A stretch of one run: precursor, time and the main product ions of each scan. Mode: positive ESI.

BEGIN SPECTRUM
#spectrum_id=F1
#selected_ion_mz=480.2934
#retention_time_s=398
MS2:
339.279 Th / 1.000
149.054 Th / 0.327
340.284 Th / 0.271
308.286 Th / 0.208
313.264 Th / 0.142
478.303 Th / 0.140
105.031 Th / 0.139
205.117 Th / 0.117
95.082 Th / 0.095
155.007 Th / 0.094
163.071 Th / 0.084
348.106 Th / 0.084
121.099 Th / 0.081
109.099 Th / 0.079
END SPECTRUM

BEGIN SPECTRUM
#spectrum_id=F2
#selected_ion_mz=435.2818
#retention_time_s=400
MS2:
155.066 Th / 1.000
157.080 Th / 0.176
173.076 Th / 0.160
163.128 Th / 0.160
89.056 Th / 0.127
111.040 Th / 0.124
145.119 Th / 0.116
317.186 Th / 0.106
156.069 Th / 0.100
266.275 Th / 0.082
107.066 Th / 0.071
217.101 Th / 0.060
261.124 Th / 0.048
101.091 Th / 0.046
END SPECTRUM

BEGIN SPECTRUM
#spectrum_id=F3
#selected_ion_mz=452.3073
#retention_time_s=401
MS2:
155.065 Th / 1.000
163.128 Th / 0.437
145.118 Th / 0.241
317.186 Th / 0.230
89.058 Th / 0.207
157.081 Th / 0.198
173.075 Th / 0.172
217.100 Th / 0.168
111.040 Th / 0.145
107.067 Th / 0.112
156.069 Th / 0.098
255.153 Th / 0.089
101.092 Th / 0.087
261.124 Th / 0.079
END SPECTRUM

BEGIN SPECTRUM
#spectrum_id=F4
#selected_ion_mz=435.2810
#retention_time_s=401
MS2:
155.065 Th / 1.000
163.129 Th / 0.187
157.082 Th / 0.176
89.056 Th / 0.160
111.040 Th / 0.156
317.187 Th / 0.130
101.091 Th / 0.111
173.078 Th / 0.090
145.117 Th / 0.089
149.053 Th / 0.075
217.098 Th / 0.075
266.276 Th / 0.067
156.068 Th / 0.066
107.068 Th / 0.053
END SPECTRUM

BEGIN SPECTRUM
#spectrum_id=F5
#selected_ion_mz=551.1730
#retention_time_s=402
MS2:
149.055 Th / 1.000
105.030 Th / 0.115
150.058 Th / 0.110
193.080 Th / 0.074
163.070 Th / 0.036
END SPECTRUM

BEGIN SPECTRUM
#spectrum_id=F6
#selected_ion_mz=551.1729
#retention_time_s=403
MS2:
149.055 Th / 1.000
105.030 Th / 0.141
150.058 Th / 0.112
163.070 Th / 0.098
193.080 Th / 0.076
333.085 Th / 0.056
164.072 Th / 0.014
548.368 Th / 0.013
106.035 Th / 0.012
503.120 Th / 0.011
334.085 Th / 0.010
END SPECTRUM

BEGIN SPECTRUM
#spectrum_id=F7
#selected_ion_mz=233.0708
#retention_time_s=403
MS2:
215.016 Th / 1.000
105.030 Th / 0.702
197.006 Th / 0.685
178.996 Th / 0.328
160.986 Th / 0.171
95.046 Th / 0.089
216.019 Th / 0.083
198.010 Th / 0.059
77.036 Th / 0.057
106.035 Th / 0.054
116.998 Th / 0.035
217.016 Th / 0.034
179.999 Th / 0.032
219.009 Th / 0.019
END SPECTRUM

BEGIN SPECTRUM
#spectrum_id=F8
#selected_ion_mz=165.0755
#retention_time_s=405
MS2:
105.031 Th / 1.000
95.046 Th / 0.326
77.036 Th / 0.230
106.034 Th / 0.164
96.049 Th / 0.036
78.039 Th / 0.024
163.070 Th / 0.015
END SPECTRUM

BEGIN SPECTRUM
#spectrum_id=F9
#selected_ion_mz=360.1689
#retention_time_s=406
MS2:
163.070 Th / 1.000
105.030 Th / 0.959
215.016 Th / 0.105
164.073 Th / 0.086
106.033 Th / 0.068
197.006 Th / 0.063
178.996 Th / 0.037
95.045 Th / 0.022
160.985 Th / 0.016
END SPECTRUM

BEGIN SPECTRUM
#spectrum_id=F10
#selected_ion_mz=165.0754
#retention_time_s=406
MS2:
105.032 Th / 1.000
95.046 Th / 0.344
77.036 Th / 0.240
106.035 Th / 0.149
96.049 Th / 0.033
78.039 Th / 0.030
163.070 Th / 0.012
107.037 Th / 0.011
END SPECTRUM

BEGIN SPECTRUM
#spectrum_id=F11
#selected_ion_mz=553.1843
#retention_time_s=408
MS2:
553.185 Th / 1.000
333.084 Th / 0.226
431.152 Th / 0.133
149.054 Th / 0.092
163.071 Th / 0.088
105.030 Th / 0.061
334.083 Th / 0.045
432.154 Th / 0.032
164.073 Th / 0.031
106.046 Th / 0.028
227.122 Th / 0.021
293.197 Th / 0.019
290.203 Th / 0.018
521.132 Th / 0.018
END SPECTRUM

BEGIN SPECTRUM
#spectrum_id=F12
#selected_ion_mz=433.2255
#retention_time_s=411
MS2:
141.013 Th / 1.000
169.007 Th / 0.724
187.016 Th / 0.646
159.023 Th / 0.535
155.028 Th / 0.519
123.002 Th / 0.498
183.022 Th / 0.390
173.038 Th / 0.203
201.032 Th / 0.177
215.010 Th / 0.158
150.995 Th / 0.080
163.070 Th / 0.080
197.001 Th / 0.077
142.018 Th / 0.059
END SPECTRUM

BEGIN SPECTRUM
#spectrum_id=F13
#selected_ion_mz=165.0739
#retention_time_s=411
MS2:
105.031 Th / 1.000
95.045 Th / 0.339
77.035 Th / 0.212
106.033 Th / 0.151
96.049 Th / 0.038
78.039 Th / 0.020
163.068 Th / 0.017
107.035 Th / 0.016
END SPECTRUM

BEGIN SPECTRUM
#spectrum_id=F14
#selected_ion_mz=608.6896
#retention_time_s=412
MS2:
133.080 Th / 1.000
89.055 Th / 0.525
177.105 Th / 0.493
247.195 Th / 0.490
121.059 Th / 0.426
451.211 Th / 0.325
144.071 Th / 0.297
291.220 Th / 0.271
407.186 Th / 0.265
166.083 Th / 0.237
124.075 Th / 0.212
102.064 Th / 0.207
605.399 Th / 0.199
495.237 Th / 0.194
END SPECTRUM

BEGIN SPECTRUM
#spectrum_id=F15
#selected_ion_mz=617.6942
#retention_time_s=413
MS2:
133.080 Th / 1.000
89.056 Th / 0.560
247.196 Th / 0.479
121.059 Th / 0.443
177.105 Th / 0.422
539.982 Th / 0.311
102.063 Th / 0.276
291.220 Th / 0.273
124.075 Th / 0.257
165.084 Th / 0.250
451.210 Th / 0.228
407.186 Th / 0.220
144.071 Th / 0.185
495.234 Th / 0.162
END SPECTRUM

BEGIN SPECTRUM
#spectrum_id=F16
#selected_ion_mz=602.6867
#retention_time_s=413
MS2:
133.080 Th / 1.000
89.056 Th / 0.657
121.060 Th / 0.525
177.105 Th / 0.480
247.195 Th / 0.431
102.063 Th / 0.282
124.075 Th / 0.257
451.210 Th / 0.250
291.219 Th / 0.248
165.084 Th / 0.226
407.186 Th / 0.219
365.121 Th / 0.215
147.074 Th / 0.187
495.234 Th / 0.166
END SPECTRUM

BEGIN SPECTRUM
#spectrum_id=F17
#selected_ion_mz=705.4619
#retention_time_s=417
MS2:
133.089 Th / 1.000
702.430 Th / 0.928
702.932 Th / 0.675
247.212 Th / 0.540
89.062 Th / 0.491
177.116 Th / 0.467
291.239 Th / 0.413
703.434 Th / 0.352
121.067 Th / 0.311
124.084 Th / 0.206
165.095 Th / 0.198
102.070 Th / 0.178
144.080 Th / 0.174
147.084 Th / 0.153
END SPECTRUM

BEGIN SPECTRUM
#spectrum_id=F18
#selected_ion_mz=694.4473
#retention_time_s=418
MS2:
133.089 Th / 1.000
247.211 Th / 0.695
89.061 Th / 0.587
291.239 Th / 0.515
177.116 Th / 0.511
451.240 Th / 0.353
407.213 Th / 0.277
121.067 Th / 0.258
144.080 Th / 0.247
495.267 Th / 0.215
166.095 Th / 0.192
165.095 Th / 0.191
147.084 Th / 0.176
248.214 Th / 0.136
END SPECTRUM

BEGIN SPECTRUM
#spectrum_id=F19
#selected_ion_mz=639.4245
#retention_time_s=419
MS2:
636.391 Th / 1.000
133.089 Th / 0.811
636.893 Th / 0.713
89.062 Th / 0.518
247.212 Th / 0.492
121.068 Th / 0.414
177.117 Th / 0.348
637.394 Th / 0.327
291.240 Th / 0.318
165.096 Th / 0.188
102.070 Th / 0.179
124.084 Th / 0.164
147.084 Th / 0.162
637.896 Th / 0.111
END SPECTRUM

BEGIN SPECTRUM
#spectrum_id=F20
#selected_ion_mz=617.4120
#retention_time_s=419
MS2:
614.377 Th / 1.000
133.089 Th / 0.806
614.879 Th / 0.693
247.212 Th / 0.533
89.062 Th / 0.502
121.067 Th / 0.467
615.380 Th / 0.356
177.117 Th / 0.330
291.240 Th / 0.275
124.084 Th / 0.208
165.096 Th / 0.188
102.070 Th / 0.164
147.085 Th / 0.161
155.104 Th / 0.104
END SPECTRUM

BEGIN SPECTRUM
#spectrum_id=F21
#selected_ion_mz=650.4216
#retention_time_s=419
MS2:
133.090 Th / 1.000
247.212 Th / 0.813
89.062 Th / 0.687
291.240 Th / 0.525
177.117 Th / 0.499
451.241 Th / 0.403
407.215 Th / 0.377
121.068 Th / 0.333
144.081 Th / 0.317
495.270 Th / 0.299
147.085 Th / 0.251
166.095 Th / 0.225
165.096 Th / 0.201
85.104 Th / 0.178
END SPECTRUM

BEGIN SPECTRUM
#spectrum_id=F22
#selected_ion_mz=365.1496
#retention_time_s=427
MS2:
365.151 Th / 1.000
105.037 Th / 0.111
243.109 Th / 0.078
339.229 Th / 0.068
233.079 Th / 0.051
END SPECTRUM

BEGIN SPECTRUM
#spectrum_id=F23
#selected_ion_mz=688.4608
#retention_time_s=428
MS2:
688.457 Th / 1.000
685.460 Th / 0.215
133.091 Th / 0.196
89.063 Th / 0.120
177.119 Th / 0.093
144.083 Th / 0.076
261.231 Th / 0.065
166.096 Th / 0.062
686.458 Th / 0.057
685.949 Th / 0.050
305.259 Th / 0.034
333.203 Th / 0.034
121.069 Th / 0.032
379.166 Th / 0.031
END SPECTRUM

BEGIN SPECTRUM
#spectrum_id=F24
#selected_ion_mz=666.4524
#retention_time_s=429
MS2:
666.449 Th / 1.000
663.495 Th / 0.414
664.497 Th / 0.190
133.092 Th / 0.164
177.120 Th / 0.113
184.081 Th / 0.105
89.064 Th / 0.091
261.234 Th / 0.058
663.938 Th / 0.055
365.154 Th / 0.048
664.443 Th / 0.045
144.084 Th / 0.044
166.098 Th / 0.043
305.263 Th / 0.042
END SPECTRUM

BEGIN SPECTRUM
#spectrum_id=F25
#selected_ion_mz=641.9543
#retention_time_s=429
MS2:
639.435 Th / 1.000
357.248 Th / 0.775
375.259 Th / 0.428
339.237 Th / 0.425
640.440 Th / 0.416
639.516 Th / 0.175
358.251 Th / 0.167
133.092 Th / 0.113
376.263 Th / 0.097
340.240 Th / 0.089
89.064 Th / 0.079
639.913 Th / 0.073
177.120 Th / 0.070
321.225 Th / 0.060
END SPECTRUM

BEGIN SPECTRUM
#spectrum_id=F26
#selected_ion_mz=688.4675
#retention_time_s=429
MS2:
688.461 Th / 1.000
133.092 Th / 0.336
685.465 Th / 0.264
177.121 Th / 0.170
89.064 Th / 0.164
261.233 Th / 0.130
144.084 Th / 0.102
305.261 Th / 0.091
121.070 Th / 0.078
166.099 Th / 0.072
389.250 Th / 0.071
685.955 Th / 0.057
165.098 Th / 0.056
686.465 Th / 0.055
END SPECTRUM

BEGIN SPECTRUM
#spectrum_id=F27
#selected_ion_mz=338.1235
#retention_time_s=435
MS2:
207.064 Th / 1.000
338.122 Th / 0.891
251.089 Th / 0.770
321.224 Th / 0.447
277.111 Th / 0.377
233.080 Th / 0.325
161.070 Th / 0.298
183.090 Th / 0.255
145.023 Th / 0.234
321.137 Th / 0.226
303.127 Th / 0.217
189.056 Th / 0.211
274.190 Th / 0.208
163.036 Th / 0.206
END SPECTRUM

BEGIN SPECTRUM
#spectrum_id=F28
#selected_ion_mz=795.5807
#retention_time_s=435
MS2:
795.580 Th / 1.000
133.092 Th / 0.012
793.514 Th / 0.010
792.502 Th / 0.009
177.120 Th / 0.008
793.009 Th / 0.008
89.063 Th / 0.006
791.631 Th / 0.005
792.625 Th / 0.005
END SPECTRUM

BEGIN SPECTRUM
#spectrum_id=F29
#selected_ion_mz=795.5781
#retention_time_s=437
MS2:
795.578 Th / 1.000
133.092 Th / 0.009
793.513 Th / 0.008
177.120 Th / 0.006
89.064 Th / 0.006
792.631 Th / 0.006
END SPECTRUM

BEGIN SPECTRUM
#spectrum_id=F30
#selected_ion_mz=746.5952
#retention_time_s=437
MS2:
133.092 Th / 1.000
177.120 Th / 0.559
746.593 Th / 0.548
89.064 Th / 0.436
729.568 Th / 0.218
103.043 Th / 0.142
221.149 Th / 0.134
85.105 Th / 0.132
730.573 Th / 0.108
117.096 Th / 0.103
547.355 Th / 0.088
113.138 Th / 0.085
127.153 Th / 0.081
315.306 Th / 0.079
END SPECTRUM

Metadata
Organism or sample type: Homo sapiens
Instrument: maXis
Preparation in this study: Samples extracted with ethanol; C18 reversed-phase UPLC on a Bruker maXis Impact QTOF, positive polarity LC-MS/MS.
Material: feces
Method: C18 RP-UPLC maXis Impact positive mode
Clinical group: healthy late preterm infant
